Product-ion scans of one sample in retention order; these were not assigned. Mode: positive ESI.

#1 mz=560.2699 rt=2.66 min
# s (over 25%)
141.076, 169.074, 245.097
# m (5 to 25%)
70.029, 120.053, 217.115, 246.100, 316.153, 392.174, 560.270
# w (up to 5%)
142.080, 170.078, 247.099, 298.143, 393.177, 489.230

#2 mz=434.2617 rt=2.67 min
# s (over 25%)
129.075, 147.051, 244.113
# m (5 to 25%)
70.029, 84.047, 130.023, 169.111, 216.116, 227.085, 245.116, 247.095, 256.150, 297.179, 315.191, 353.209, 369.241, 412.248, 428.280

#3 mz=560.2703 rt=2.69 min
# s (over 25%)
141.076, 169.074, 245.097
# m (5 to 25%)
70.029, 120.053, 129.076, 171.054, 183.128, 217.115, 246.101, 316.153, 392.174, 560.270
# w (up to 5%)
86.063, 115.057, 155.057, 170.078, 298.142

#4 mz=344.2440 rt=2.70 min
# s (over 25%)
70.029, 86.063, 199.161, 229.137
# m (5 to 25%)
87.067, 183.128, 187.123, 230.141, 231.152
# w (up to 5%)
69.034, 84.047, 98.028, 120.052, 129.076, 200.163, 211.125, 227.157

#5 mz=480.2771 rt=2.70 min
# s (over 25%)
155.057, 183.128, 337.213
# m (5 to 25%)
70.029, 86.063, 120.052, 127.059, 129.075, 156.060, 157.109, 184.131, 211.126, 240.154, 244.149, 252.119, 268.151, 338.216, 365.209

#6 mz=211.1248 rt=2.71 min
# s (over 25%)
70.029, 98.029, 114.062, 138.102, 154.049, 183.127, 211.125
# m (5 to 25%)
72.009, 86.063, 110.030, 127.059, 153.042, 155.130, 166.099, 167.131, 194.097
# w (up to 5%)
125.042, 139.106

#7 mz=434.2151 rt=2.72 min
# s (over 25%)
110.042, 129.075, 263.124
# m (5 to 25%)
70.029, 84.047, 120.052, 141.076, 166.038, 169.074, 176.097, 217.116, 226.101, 244.113, 251.134, 264.127, 289.145, 337.141, 434.215

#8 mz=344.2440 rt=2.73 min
# s (over 25%)
70.029, 86.063, 229.137
# m (5 to 25%)
87.066, 120.052, 129.075, 183.127, 187.123, 199.161, 230.140, 231.152, 233.131
# w (up to 5%)
69.035, 98.029, 110.041, 132.075, 142.097, 211.124

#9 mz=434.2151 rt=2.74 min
# s (over 25%)
110.042, 129.075, 263.124
# m (5 to 25%)
70.029, 84.047, 120.052, 166.038, 169.074, 176.096, 207.131, 217.115, 226.101, 244.113, 251.134, 264.127, 337.140, 355.152, 434.216

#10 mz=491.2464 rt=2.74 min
# s (over 25%)
70.029, 263.124
# m (5 to 25%)
72.045, 86.063, 102.024, 116.042, 120.052, 136.049, 166.063, 181.075, 183.128, 201.104, 211.125, 229.101, 233.111, 261.108, 264.127, 279.120

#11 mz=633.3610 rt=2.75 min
# s (over 25%)
147.051, 183.128, 211.125, 260.146, 357.204
# m (5 to 25%)
70.029, 86.063, 129.075, 130.023, 136.050, 169.111, 171.054, 184.131, 189.066, 197.109, 249.144, 277.141, 358.207

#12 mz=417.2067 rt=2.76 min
# s (over 25%)
127.059, 155.057, 211.125
# m (5 to 25%)
70.029, 86.027, 86.063, 110.042, 116.042, 120.053, 129.075, 171.054, 183.128, 217.116, 302.157
# w (up to 5%)
84.047, 143.056, 156.059, 263.124

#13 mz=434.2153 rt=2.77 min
# s (over 25%)
110.042, 129.075, 263.124
# m (5 to 25%)
70.029, 84.047, 120.052, 166.038, 176.096, 207.130, 217.115, 223.137, 226.101, 244.113, 251.135, 264.127, 337.140, 355.152, 434.215

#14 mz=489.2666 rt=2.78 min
# s (over 25%)
70.029, 116.042, 136.049, 183.128, 211.125, 229.137, 233.111, 261.108, 263.124, 279.120
# m (5 to 25%)
84.047, 86.063, 120.052, 129.075, 169.110, 217.115, 234.115, 244.113

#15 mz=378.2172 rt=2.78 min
# s (over 25%)
120.052, 129.075, 155.057, 244.149
# m (5 to 25%)
70.030, 84.047, 86.063, 116.042, 121.056, 127.059, 136.049, 147.088, 183.127, 199.161, 226.137, 252.119, 337.212, 365.209

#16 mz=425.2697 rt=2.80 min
# s (over 25%)
70.029, 116.042, 169.111, 183.128, 197.108, 211.125
# m (5 to 25%)
86.063, 120.052, 155.057, 170.114, 184.131, 212.128, 215.120, 217.115, 244.149, 310.201, 312.180, 337.212

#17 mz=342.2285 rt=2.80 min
# s (over 25%)
70.029, 229.137
# m (5 to 25%)
86.063, 183.128, 230.141
# w (up to 5%)
98.028, 211.124

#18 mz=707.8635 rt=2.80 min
# s (over 25%)
143.092, 147.051, 233.111, 261.109, 492.746, 496.310, 622.807, 623.309, 623.808
# m (5 to 25%)
70.029, 155.057, 171.090, 213.105, 234.114, 279.120, 357.204, 397.237, 493.243

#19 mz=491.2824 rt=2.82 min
# s (over 25%)
136.049, 229.137
# m (5 to 25%)
70.029, 137.053, 230.140, 235.127, 245.112
# w (up to 5%)
116.042, 120.052, 183.128, 236.130

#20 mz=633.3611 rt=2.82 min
# s (over 25%)
183.128, 211.125, 292.116, 293.101, 310.128, 339.192, 520.274, 633.361
# m (5 to 25%)
70.029, 86.063, 182.060, 212.128, 242.133, 247.092, 324.217, 340.194, 452.281, 521.276

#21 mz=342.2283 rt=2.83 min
# s (over 25%)
70.029, 86.063, 229.137
# m (5 to 25%)
72.045, 132.075, 183.128, 185.143, 215.120, 230.141
# w (up to 5%)
71.032, 98.028, 110.041, 129.075, 211.125, 213.141, 231.151, 243.118, 245.169

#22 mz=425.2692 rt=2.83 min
# s (over 25%)
70.029, 136.049, 263.124
# m (5 to 25%)
119.021, 120.052, 137.052, 147.019, 155.057, 166.063, 169.111, 183.128, 197.109, 211.125, 217.116, 233.111, 264.127
# w (up to 5%)
116.042, 129.075

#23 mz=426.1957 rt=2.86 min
# s (over 25%)
70.029, 136.049, 263.124
# m (5 to 25%)
119.020, 120.052, 137.052, 147.019, 155.057, 166.063, 183.128, 217.116, 233.110, 264.128
# w (up to 5%)
86.063, 91.022, 129.075, 169.111, 211.125

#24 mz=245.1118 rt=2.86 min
# s (over 25%)
120.052, 154.049
# m (5 to 25%)
70.029, 98.029, 103.023, 118.036, 130.038, 132.054, 146.035, 153.041, 155.052, 159.068, 170.037, 172.090, 188.049, 217.114, 245.113
# w (up to 5%)
144.055

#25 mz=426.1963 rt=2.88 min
# s (over 25%)
70.029, 136.049, 229.138, 263.124
# m (5 to 25%)
86.063, 110.041, 120.052, 129.075, 137.053, 155.057, 166.064, 169.111, 173.106, 183.128, 211.125, 217.115, 233.111, 264.127

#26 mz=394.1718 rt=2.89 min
# s (over 25%)
70.029, 104.022, 263.124
# m (5 to 25%)
120.052, 129.075, 136.048, 166.063, 181.075, 264.127
# w (up to 5%)
84.046, 86.063, 110.041, 153.078, 158.074, 201.088, 203.101, 217.114, 229.082

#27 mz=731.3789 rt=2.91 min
# s (over 25%)
116.042, 129.075, 226.137, 227.085, 389.178, 673.845, 674.346, 731.378
# m (5 to 25%)
84.047, 169.111, 197.108, 240.118, 245.105, 326.160, 341.172, 441.229, 633.315, 714.384

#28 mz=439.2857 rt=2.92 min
# s (over 25%)
70.029, 183.128, 229.137, 326.196
# m (5 to 25%)
86.063, 98.029, 126.027, 129.075, 184.131, 211.125, 230.140, 327.200
# w (up to 5%)
169.111, 195.092, 199.161, 212.128, 226.137, 231.151

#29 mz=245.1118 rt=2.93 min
# s (over 25%)
120.052, 154.049
# m (5 to 25%)
70.029, 98.029, 103.024, 121.056, 153.041, 155.052, 172.090, 217.115, 245.112
# w (up to 5%)
91.022, 105.040, 111.997, 125.043, 126.051, 131.022, 137.045

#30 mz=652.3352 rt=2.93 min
# s (over 25%)
211.125, 279.120
# m (5 to 25%)
70.029, 136.050, 183.128, 212.128, 233.111, 261.108, 280.123, 374.199, 442.192, 652.335
# w (up to 5%)
86.063, 184.131, 356.188, 375.202, 443.195, 539.248

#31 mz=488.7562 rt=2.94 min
# s (over 25%)
226.137, 245.112, 263.124
# m (5 to 25%)
70.029, 84.047, 116.042, 120.053, 129.075, 136.049, 169.111, 197.108, 217.115, 227.085, 246.115, 261.109, 264.127, 326.160, 389.210

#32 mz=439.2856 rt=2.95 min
# s (over 25%)
70.029, 183.128, 211.125, 229.137, 326.196
# m (5 to 25%)
86.063, 98.029, 116.042, 126.027, 184.131, 212.128, 230.140, 324.217, 327.200
# w (up to 5%)
129.075, 226.137, 272.121, 439.285

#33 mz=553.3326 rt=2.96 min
# s (over 25%)
200.120, 229.137, 326.196
# m (5 to 25%)
70.029, 155.094, 195.093, 228.117, 230.140, 327.199
# w (up to 5%)
86.063, 120.052, 126.027, 129.075, 141.077, 183.091, 201.122, 325.176, 328.202

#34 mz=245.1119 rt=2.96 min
# s (over 25%)
120.052, 154.049
# m (5 to 25%)
70.029, 86.063, 98.029, 103.024, 153.041, 172.089, 217.117, 245.113
# w (up to 5%)
91.022, 111.996, 121.055, 126.051, 131.023, 137.044, 148.053, 155.054

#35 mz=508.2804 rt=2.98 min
# s (over 25%)
70.029, 120.052, 136.049, 155.057, 183.128, 217.115, 229.137, 233.111, 244.149, 245.112, 252.118, 261.108, 337.213, 365.209
# m (5 to 25%)
129.075, 147.088, 226.137, 338.216

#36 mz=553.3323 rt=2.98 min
# s (over 25%)
200.119, 229.137, 326.196
# m (5 to 25%)
70.029, 86.063, 155.093, 183.091, 183.128, 211.125, 228.116, 230.140, 247.095, 327.199
# w (up to 5%)
126.027, 129.075, 169.111, 195.092, 201.121

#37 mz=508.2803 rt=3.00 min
# s (over 25%)
70.029, 136.049, 155.057, 183.128, 217.115, 229.137, 244.149, 337.213, 365.210
# m (5 to 25%)
120.052, 129.075, 226.138, 230.141, 233.111, 245.112, 252.119, 261.108, 338.216

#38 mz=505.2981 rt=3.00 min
# s (over 25%)
70.029, 136.049, 155.057, 183.128, 217.115, 226.137, 229.137, 244.149, 337.213
# m (5 to 25%)
120.052, 129.075, 147.088, 233.111, 240.154, 245.112, 252.118, 261.108, 365.209

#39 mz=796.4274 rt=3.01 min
# s (over 25%)
183.128, 211.125, 292.116, 293.101, 310.127, 339.192, 520.273, 521.276
# m (5 to 25%)
136.049, 242.133, 249.144, 277.141, 294.105, 311.131, 340.195, 374.199, 522.279, 796.425

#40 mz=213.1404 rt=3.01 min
# s (over 25%)
72.045, 140.118
# m (5 to 25%)
70.030, 72.009, 84.048, 85.006, 86.063, 98.065, 100.044, 113.005, 114.014, 114.062, 154.049, 168.115, 185.144, 213.140
# w (up to 5%)
81.036, 141.120

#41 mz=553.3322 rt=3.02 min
# s (over 25%)
229.137, 263.124, 326.196, 360.182
# m (5 to 25%)
70.029, 126.027, 171.126, 183.128, 195.092, 200.120, 211.125, 230.140, 247.095, 327.199
# w (up to 5%)
86.064, 120.052, 129.075, 167.095

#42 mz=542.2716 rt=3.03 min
# s (over 25%)
169.111, 263.124
# m (5 to 25%)
70.029, 84.047, 120.052, 129.075, 136.049, 155.057, 166.063, 181.075, 197.108, 215.121, 217.115, 226.137, 264.127, 326.160, 341.172, 405.173

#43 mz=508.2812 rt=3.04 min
# s (over 25%)
70.029, 120.052, 129.075, 136.049, 155.057, 183.128, 217.115, 226.137, 229.137, 233.112, 244.149, 245.112, 253.114, 261.108, 337.214, 365.209
# m (5 to 25%)
127.059, 252.119

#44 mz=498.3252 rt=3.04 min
# s (over 25%)
127.059, 155.057, 268.151
# m (5 to 25%)
70.029, 86.063, 156.060, 183.128, 229.137, 240.154, 269.154, 339.228
# w (up to 5%)
128.062, 136.049, 185.143, 211.126, 231.152, 241.157, 367.225

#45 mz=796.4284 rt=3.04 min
# s (over 25%)
183.128, 211.126, 254.134, 292.117, 293.101, 310.128, 339.193, 520.274, 521.276
# m (5 to 25%)
70.029, 136.049, 155.058, 169.111, 171.054, 244.113, 249.144, 277.141, 339.224

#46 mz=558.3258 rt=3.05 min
# s (over 25%)
263.124, 360.182
# m (5 to 25%)
70.029, 126.027, 136.049, 171.127, 183.128, 195.093, 217.115, 264.127, 361.185
# w (up to 5%)
155.057, 167.095, 199.124, 235.127, 244.149, 337.213, 365.209

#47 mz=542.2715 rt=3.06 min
# s (over 25%)
70.029, 169.111, 263.124
# m (5 to 25%)
84.047, 120.052, 129.075, 136.049, 166.063, 181.076, 183.128, 197.108, 215.120, 217.115, 226.137, 264.127, 326.160, 341.171, 405.174

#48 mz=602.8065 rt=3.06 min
# s (over 25%)
70.029, 104.022, 116.042, 120.052, 136.049, 159.089, 183.128, 187.086, 217.115, 226.137, 227.085, 244.149, 245.111, 337.213, 376.161
# m (5 to 25%)
129.075, 326.160, 389.210

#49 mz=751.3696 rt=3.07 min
# s (over 25%)
166.063, 169.111, 197.108, 233.111, 261.108, 263.124, 326.160, 360.183, 489.231, 490.234, 751.369
# m (5 to 25%)
70.029, 136.049, 209.073, 264.127, 342.171, 392.173, 461.234

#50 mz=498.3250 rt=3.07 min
# s (over 25%)
127.059, 129.075, 155.057, 183.128, 268.152
# m (5 to 25%)
70.030, 86.063, 110.042, 116.041, 120.052, 136.049, 156.059, 169.110, 173.106, 211.125, 215.119, 229.137, 240.155

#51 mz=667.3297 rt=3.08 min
# s (over 25%)
116.042, 167.059, 185.071, 217.115, 226.138, 227.085, 233.078, 245.111, 261.075, 537.284
# m (5 to 25%)
70.029, 326.161, 389.211, 441.229, 479.751, 537.786, 585.338, 633.341

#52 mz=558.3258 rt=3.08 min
# s (over 25%)
263.124, 360.182
# m (5 to 25%)
70.029, 126.027, 136.049, 171.127, 183.128, 195.092, 229.137, 264.127, 361.186
# w (up to 5%)
155.058, 199.124, 206.098, 211.125, 217.115, 244.149, 337.214

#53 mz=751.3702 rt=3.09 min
# s (over 25%)
166.063, 169.111, 197.109, 233.112, 261.108, 263.125, 326.161, 360.183, 489.231, 490.233, 751.368
# m (5 to 25%)
70.029, 136.049, 209.073, 264.127, 342.172, 392.174, 461.235

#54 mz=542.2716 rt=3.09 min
# s (over 25%)
70.029, 169.111, 263.124
# m (5 to 25%)
84.047, 120.052, 129.075, 136.049, 166.064, 183.127, 197.108, 211.124, 215.120, 217.115, 226.137, 264.127, 326.160, 341.172, 405.173

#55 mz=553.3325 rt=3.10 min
# s (over 25%)
229.137, 263.124, 326.196, 360.183
# m (5 to 25%)
70.029, 86.063, 120.053, 126.027, 129.075, 136.049, 155.057, 183.128, 195.092, 200.119, 211.126, 217.115, 230.140, 327.200

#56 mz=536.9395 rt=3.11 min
# s (over 25%)
129.075, 169.111, 263.124
# m (5 to 25%)
70.029, 84.047, 120.052, 136.049, 166.063, 181.075, 197.108, 217.115, 226.138, 240.118, 245.112, 264.127, 326.160, 371.166, 389.178

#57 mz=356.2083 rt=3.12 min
# s (over 25%)
84.011, 86.063, 129.039, 132.075, 197.108
# m (5 to 25%)
70.029, 87.066, 110.043, 120.053, 129.075, 198.112
# w (up to 5%)
69.034, 84.048, 116.042, 130.039, 153.076, 169.110, 240.129

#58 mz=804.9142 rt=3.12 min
# s (over 25%)
263.124, 804.913
# m (5 to 25%)
70.029, 129.075, 166.063, 209.073, 226.138, 240.118, 264.127, 326.161, 374.162, 389.177, 392.174, 588.303, 633.311, 673.846, 674.347, 714.384

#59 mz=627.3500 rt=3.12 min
# s (over 25%)
120.052, 155.057, 183.128, 211.125, 217.115, 229.137, 240.154, 245.112, 252.119, 268.151, 337.213, 365.209, 480.276, 484.287, 512.283, 627.350
# m (5 to 25%)
302.138, 485.291

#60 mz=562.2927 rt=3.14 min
# s (over 25%)
263.124
# m (5 to 25%)
70.029, 120.052, 129.075, 166.063, 169.111, 181.076, 197.108, 209.073, 217.115, 226.137, 245.112, 264.127, 326.160, 373.215, 389.211, 536.284, 537.287

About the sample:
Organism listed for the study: Skin microbe isolates
Instrument: impact HD
Study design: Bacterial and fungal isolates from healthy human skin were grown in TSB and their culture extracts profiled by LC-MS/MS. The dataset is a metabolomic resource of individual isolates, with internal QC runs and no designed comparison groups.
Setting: human skin isolate
Material: culture extract of skin isolate
Extract: SPE HLB, 100% MeOH elution
Medium: TSB
Title: Human Skin Microbiome Isolates
MassIVE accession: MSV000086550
